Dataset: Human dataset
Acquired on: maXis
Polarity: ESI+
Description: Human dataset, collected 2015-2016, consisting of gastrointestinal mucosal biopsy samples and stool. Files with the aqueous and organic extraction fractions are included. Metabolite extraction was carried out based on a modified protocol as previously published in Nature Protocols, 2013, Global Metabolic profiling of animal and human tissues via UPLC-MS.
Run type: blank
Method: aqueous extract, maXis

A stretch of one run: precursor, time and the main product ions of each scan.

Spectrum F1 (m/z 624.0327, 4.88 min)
# +++ (>20%)
622.0292
# ++ (5-20%)
540.0051
# + (<5%)
477.9883 / 558.0148 / 475.9922 / 393.9699 / 624.0318 / 455.9855 / 415.9710 / 331.9528

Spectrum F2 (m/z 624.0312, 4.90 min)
# +++ (>20%)
622.0289
# ++ (5-20%)
540.0041
# + (<5%)
477.9874 / 558.0140 / 475.9915 / 393.9713 / 455.9853 / 624.0318 / 413.9752 / 415.9713

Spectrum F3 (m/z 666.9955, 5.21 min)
# +++ (>20%)
622.0273
# ++ (5-20%)
623.0316 / 540.0052
# + (<5%)
624.0378 / 477.9877 / 415.9683 / 519.9944 / 620.2138 / 127.0079 / 375.8029

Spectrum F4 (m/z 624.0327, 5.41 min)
# +++ (>20%)
622.0287
# ++ (5-20%)
540.0043 / 477.9870
# + (<5%)
558.0151 / 393.9692 / 455.9856 / 475.9930 / 624.0303 / 415.9708 / 413.9754

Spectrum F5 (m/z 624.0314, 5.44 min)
# +++ (>20%)
622.0290
# ++ (5-20%)
540.0046
# + (<5%)
477.9876 / 393.9696 / 558.0137 / 475.9910 / 413.9753 / 455.9863 / 624.0331 / 541.0063

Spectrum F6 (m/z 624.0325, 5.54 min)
# +++ (>20%)
622.0291
# ++ (5-20%)
540.0050 / 477.9881 / 558.0147
# + (<5%)
393.9711 / 455.9862 / 475.9915 / 415.9717 / 624.0314 / 413.9765

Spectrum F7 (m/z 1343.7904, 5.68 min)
# +++ (>20%)
120.0787 / 136.0758 / 684.8661 / 129.1008 / 684.5982 / 284.1196 / 685.3681 / 186.0891 / 632.0620 / 796.6633

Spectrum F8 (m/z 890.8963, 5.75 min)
# +++ (>20%)
120.0786 / 129.1017 / 136.0752 / 201.1212 / 217.0867 / 226.1539 / 212.1047 / 159.0910 / 216.1003 / 187.0780

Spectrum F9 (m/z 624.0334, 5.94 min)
# +++ (>20%)
622.0292
# ++ (5-20%)
540.0054
# + (<5%)
558.0149 / 477.9891 / 475.9940 / 393.9704 / 624.0325 / 455.9858 / 415.9724 / 541.0070

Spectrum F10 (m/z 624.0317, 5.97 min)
# +++ (>20%)
622.0287
# ++ (5-20%)
540.0046
# + (<5%)
477.9894 / 558.0154 / 475.9914 / 393.9710 / 415.9727 / 413.9763 / 624.0315 / 455.9870

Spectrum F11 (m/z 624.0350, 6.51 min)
# +++ (>20%)
622.0286
# ++ (5-20%)
540.0046 / 477.9897
# + (<5%)
558.0156 / 475.9914 / 624.0345 / 455.9863 / 393.9713 / 541.0070 / 413.9764

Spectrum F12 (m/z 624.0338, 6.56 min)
# +++ (>20%)
622.0298
# ++ (5-20%)
540.0065
# + (<5%)
477.9873 / 558.0153 / 475.9922 / 455.9867 / 393.9677 / 624.0325 / 415.9746 / 413.9764
